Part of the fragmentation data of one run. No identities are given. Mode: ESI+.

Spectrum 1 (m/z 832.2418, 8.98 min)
147.0655 1
207.0331 1
221.0841 6
266.9984 2
281.0510 11
295.1045 1
326.9675 1
341.0177 4
355.0704 31
369.1221 1
400.9861 1
415.0375 4
429.0879 6
489.0548 1
503.1070 6
577.1272 3
815.2103 2
832.2384 100

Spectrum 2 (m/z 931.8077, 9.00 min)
88.1126 12
293.2113 14
294.2174 5
577.5189 24
578.5209 54
580.5295 5
603.5348 21
604.5371 37
614.4764 8
629.4733 11
630.4822 16
631.4922 45
632.4931 100
633.5043 6
634.5051 13
639.5012 8
640.5081 16
658.5039 8
878.7139 6
878.7506 5
896.7380 36
914.7524 28

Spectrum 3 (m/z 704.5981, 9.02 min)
102.1292 1
121.1008 1
135.1153 1
184.0740 4
184.0923 1
213.1698 1
259.2474 1
365.3276 1
367.3389 20
369.3519 17
383.3220 1
383.3411 6
385.3306 1
669.5611 10
686.6075 5
704.6048 100

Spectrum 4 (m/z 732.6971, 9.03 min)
88.1134 14
89.0630 1
102.1306 1
120.9958 2
133.0889 2
177.1103 1
184.0739 10
193.0163 3
211.0276 1
251.2743 1
253.2905 1
342.2789 1
367.3293 1
369.3555 1
370.3528 1
371.3528 1
373.2835 3
411.3742 1
445.2953 1
445.3140 1
459.2945 1
463.3116 2
463.3291 1
503.3161 1
547.3350 10
646.6460 1
697.6088 1
714.6473 1
715.5161 3
715.5468 1
715.5878 17
715.6370 1
715.6516 1
732.6980 100

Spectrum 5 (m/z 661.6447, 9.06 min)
346.3359 7
360.3489 10
461.3632 2
626.6132 100
661.6448 16

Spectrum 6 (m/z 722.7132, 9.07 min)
59.0631 8
102.1292 1
263.2274 1
264.2725 1
369.3564 2
370.3611 1
423.3576 1
425.3641 8
449.3618 9
451.2303 1
451.3700 1
463.3746 1
477.3918 1
561.4951 1
575.5071 11
579.5476 1
581.5475 2
607.5557 2
646.6393 2
646.6683 1
664.6819 1
674.9706 1
686.6465 1
687.6229 1
704.6968 2
705.4927 3
720.3740 1
722.7128 100

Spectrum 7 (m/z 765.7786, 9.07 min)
88.1147 3
102.1282 42
103.1323 3
107.9659 2
264.2717 3
265.2763 3
369.3623 3
449.3746 2
576.5038 2
579.5200 3
580.5294 10
580.5479 5
580.5771 2
595.4810 1
630.6426 3
646.6252 2
646.6548 10
647.6567 5
648.6541 28
664.6483 8
665.6761 1
666.6463 1
666.6747 5
680.6234 32
703.5758 7
747.6095 2
765.7787 100

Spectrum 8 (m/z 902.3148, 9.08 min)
59.0645 5
88.1134 15
313.2718 5
575.5040 47
576.5021 12
589.4887 6
605.4763 5
629.4568 14
629.4760 3
680.6183 14
759.5728 7
771.6147 11
842.5325 27
866.7364 11
867.7149 15
885.6805 15
885.7125 10
902.3199 100

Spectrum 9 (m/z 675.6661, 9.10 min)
360.3526 21
640.6289 100
658.6391 2
675.6670 12

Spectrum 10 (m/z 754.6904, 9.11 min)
88.1121 26
146.9851 1
184.0741 2
381.3137 6
383.2789 1
453.3640 1
481.3718 1
495.4493 7
523.4740 9
577.5174 3
579.5203 2
680.6257 1
719.5775 1
719.6196 12
719.6971 2
736.7286 2
737.4988 1
737.6579 1
754.6884 100

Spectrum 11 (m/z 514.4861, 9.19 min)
88.1133 100
100.1110 34
102.1304 2
119.0853 17
132.1433 8
328.2057 13
329.2070 30
413.2709 78
415.2163 24
497.3935 11
497.4265 16
514.4849 89

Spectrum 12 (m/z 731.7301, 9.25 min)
74.0599 3
74.0981 48
88.1129 5
102.1291 11
184.0722 40
337.2415 7
341.1967 10
341.2648 14
640.6082 7
640.6285 100
696.4800 15

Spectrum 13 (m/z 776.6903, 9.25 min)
88.1135 85
89.0613 9
132.1353 5
133.0874 17
184.0715 44
367.3355 9
385.2747 22
386.2019 9
436.3071 16
446.2036 7
460.3832 37
460.4080 7
520.3975 7
591.3587 61
640.6340 100
658.6351 28
675.6583 37
680.6178 33
699.5060 17
716.4761 46
716.5544 13
716.5871 19
716.6227 17
734.5862 13
740.5679 17
740.6121 13
740.6447 17
742.5550 30
759.5159 19
759.5334 13
759.7337 9

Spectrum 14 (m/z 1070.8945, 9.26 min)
413.2663 68
414.2762 2
663.4474 2
680.6212 91
1070.8906 100

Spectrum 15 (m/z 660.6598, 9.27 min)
252.2689 2
264.2686 31
282.2802 4
292.3027 1
361.3515 1
396.4199 1
630.6567 1
642.6386 23
660.6629 100

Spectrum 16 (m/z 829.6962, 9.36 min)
59.0642 1
184.0731 11
426.3318 1
509.4622 2
510.4469 2
579.5413 1
623.4860 1
646.4764 3
646.5077 1
769.4818 1
769.5640 1
770.4712 2
812.6511 1
829.7085 100

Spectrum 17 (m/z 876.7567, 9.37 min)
279.2380 1
557.4554 2
561.4866 3
563.5040 15
565.5430 1
575.5047 9
576.5076 2
577.4814 14
578.5194 1
579.4988 8
589.4891 3
589.5361 1
591.5013 4
591.5323 1
601.5141 1
602.5212 1
603.5001 20
604.5342 1
605.5187 2
617.5096 15
619.5148 1
725.6440 1
789.6066 1
794.6376 2
800.6747 1
814.6576 1
841.5322 1
841.6903 1
858.7751 3
859.6844 1
859.7356 9
859.8137 1
873.9801 1
876.7640 100

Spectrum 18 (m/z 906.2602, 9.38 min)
147.0638 1
207.0325 1
221.0844 4
266.9957 1
281.0511 4
295.1021 1
341.0160 5
355.0690 12
369.1195 1
400.9933 1
415.0321 1
429.0893 18
489.0600 1
503.1059 2
889.2402 1
906.2599 100

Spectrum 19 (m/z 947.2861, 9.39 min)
59.0629 4
887.5831 1
943.7154 1
944.2596 1
947.2782 100

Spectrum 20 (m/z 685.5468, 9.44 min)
197.0829 1
233.2142 1
317.2108 8
369.3272 1
370.3532 3
429.3589 1
440.3810 4
467.4217 2
468.4084 5
468.4331 1
625.2986 1
650.5777 1
650.6255 4
685.5526 100

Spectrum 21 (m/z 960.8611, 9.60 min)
59.0638 5
88.1131 75
599.4970 7
601.5142 8
607.5637 5
615.5084 11
623.5126 11
625.5194 100
639.4966 12
647.4955 34
649.5143 35
673.5219 6
687.5095 7
900.6915 6
924.7642 9
925.7766 17
925.8261 6
943.7042 10
943.7346 25
943.7692 23
957.7458 8

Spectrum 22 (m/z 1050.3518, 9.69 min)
88.1116 18
100.1129 1
597.4857 2
649.4954 2
822.6830 5
845.6672 4
871.6541 3
898.7026 7
965.6958 6
997.6335 4
1050.3591 100

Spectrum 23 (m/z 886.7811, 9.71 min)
573.4865 3
575.5028 100
577.5165 3
613.4825 4
869.7230 19

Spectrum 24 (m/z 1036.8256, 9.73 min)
59.0637 1
88.1132 8
184.0714 1
573.4728 1
849.6863 1
870.7045 1
872.6818 3
872.7151 2
897.6982 1
899.7081 1
923.7175 5
924.7199 1
951.7059 4
951.7341 3
976.6714 5
976.7936 1
1000.6808 1
1036.8348 100

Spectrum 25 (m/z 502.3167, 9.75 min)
88.1131 40
102.1285 3
359.2052 3
502.3164 100

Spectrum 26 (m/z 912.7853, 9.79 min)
88.1135 8
575.5020 13
577.5178 10
599.5046 1
601.5195 29
603.5346 4
613.4777 1
615.5015 1
625.5179 5
639.4958 1
877.7334 1
895.7358 9
912.7802 100

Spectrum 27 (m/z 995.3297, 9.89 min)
117.0745 1
147.0685 2
183.1197 1
185.1373 1
201.1657 2
203.1814 1
221.0854 8
222.0890 2
281.0538 3
295.1065 6
296.1033 3
311.2363 3
337.2762 1
369.1219 9
370.1223 3
387.2921 2
443.1385 2
647.5040 16
648.5079 6
649.5197 44
650.5244 21
673.5046 5
673.5319 1
674.5219 3
695.5184 1
697.5216 11
698.5037 3
698.5294 2
698.5511 1
893.6716 1
977.7532 9
977.7940 4
978.7494 2
978.7796 5
991.6433 1
995.3234 100

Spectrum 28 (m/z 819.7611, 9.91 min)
261.2203 3
263.2374 2
285.2418 2
313.2747 2
519.4395 8
520.4446 15
521.4557 40
522.4601 69
523.4740 23
524.4750 39
545.4558 37
546.4599 72
547.4725 32
548.4753 69
549.4887 8
550.4888 18
573.4871 31
574.4915 100
575.5041 17
576.5068 43
578.5198 2
601.5197 4
602.5239 13
604.5391 3
784.6888 8
802.7007 34

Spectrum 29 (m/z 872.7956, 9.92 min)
263.2375 3
549.4841 3
551.4916 4
552.4974 3
572.4765 6
573.4855 33
574.4913 95
575.4951 100
576.5065 21
577.5104 23
578.5212 3
597.4876 4
598.4894 18
599.4977 35
600.5068 51
601.5091 70
603.5276 3
837.7264 9
854.7295 3
855.7321 81
869.9768 4

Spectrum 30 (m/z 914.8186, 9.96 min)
88.1135 27
577.5192 2
599.5074 1
601.5178 4
603.5361 12
615.4924 1
897.7546 3
911.9102 1
914.8124 100

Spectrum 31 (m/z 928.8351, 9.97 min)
88.1135 2
102.1284 33
575.4984 1
577.5172 2
648.4893 1
911.7084 8
926.7356 3
928.8245 100

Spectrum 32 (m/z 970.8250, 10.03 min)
201.1630 3
293.2258 5
295.2413 2
311.2361 8
313.2679 10
339.2892 4
385.2725 2
387.2893 3
623.5012 39
625.5159 100
627.5338 4
649.5170 17
671.5010 4
697.5167 39
935.7482 2
953.7581 34
967.6781 4

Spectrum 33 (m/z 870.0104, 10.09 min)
269.2280 4
275.1994 10
286.2149 8
287.2386 10
311.2569 5
524.4810 7
547.4770 14
548.4666 3
549.4662 10
549.4865 100
549.5099 3
550.4830 17
565.8097 11
571.4741 11
573.4851 18
575.5070 41
577.5286 24
596.4805 11
596.4960 7
597.4901 55
599.5126 22
601.4927 11
601.5377 11
625.5189 27
782.5732 27
853.7048 17
853.7312 13
864.7139 26

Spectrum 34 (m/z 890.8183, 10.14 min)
88.1134 17
575.5020 6
577.5170 23
579.5297 1
603.5254 1
603.5727 1
617.5163 1
855.7173 1
873.7502 5
887.9555 1
890.8120 100

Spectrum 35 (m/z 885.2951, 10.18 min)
269.2249 2
287.2352 2
313.2459 1
313.2790 2
339.2779 1
537.4833 6
551.5023 1
563.5026 13
564.5068 5
573.4758 2
575.5058 4
579.8198 2
580.8290 37
581.8327 20
582.8515 2
585.4875 4
587.5034 7
588.5200 2
589.5114 2
597.4887 5
599.5077 4
601.5145 3
611.5049 5
611.8799 2
612.5144 4
612.8795 20
613.5076 1
613.8918 9
613.9348 1
625.5200 6
866.8247 1
867.7282 3
867.7590 8
868.7373 7
877.7358 9
885.2912 100

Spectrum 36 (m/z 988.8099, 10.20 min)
86.0957 4
102.1277 3
116.1065 7
132.0760 6
132.1406 9
133.1410 4
133.9809 5
134.0778 4
134.1148 5
328.2866 3
575.4946 8
637.5356 4
639.5239 6
640.5384 6
641.5404 4
645.5057 5
653.5508 8
688.5378 6
701.5198 4
863.5644 4
884.7588 17
903.7192 32
903.7528 100
905.7747 6
906.7243 4
906.7487 6
928.7269 25
928.7531 5
929.6627 7
935.8699 6
953.8550 3
971.6799 12
971.7181 13
971.7949 19
971.8259 4
971.8726 4

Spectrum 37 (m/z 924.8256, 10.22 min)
265.2538 3
293.2272 3
294.2299 3
295.2394 2
311.2380 5
312.2422 5
313.2625 9
314.2743 5
315.2716 2
337.2732 2
339.2903 5
340.2945 4
575.5045 19
576.5079 28
577.5170 66
578.5233 100
579.5262 88
599.5047 10
601.5190 12
602.5227 9
603.5317 16
604.5396 19
605.5421 19
622.4922 3
623.5009 11
624.5072 22
625.5152 42
626.5219 9
627.5328 34
629.5477 3
649.5175 8
650.5234 29
651.5292 51
889.7597 6
907.7707 74
921.8387 5

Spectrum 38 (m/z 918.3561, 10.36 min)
612.8850 11
613.8908 99
614.8962 11
918.3501 100

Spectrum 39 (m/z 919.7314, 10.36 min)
88.1137 100
89.1162 11
612.8922 2
613.8908 48
614.8944 94
615.8925 6

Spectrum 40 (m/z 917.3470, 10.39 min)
611.8798 13
612.8846 94
613.8919 67
614.8957 8
917.3441 100

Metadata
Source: Rattus norvegicus
Study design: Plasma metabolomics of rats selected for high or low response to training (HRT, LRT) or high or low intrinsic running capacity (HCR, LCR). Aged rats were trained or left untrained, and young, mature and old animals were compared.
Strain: low responder to training (LRT)
Time: 106 week of age
Treatment: untrained control
Method: RP LC-QTOF
Sex: Female
Material: plasma
Title: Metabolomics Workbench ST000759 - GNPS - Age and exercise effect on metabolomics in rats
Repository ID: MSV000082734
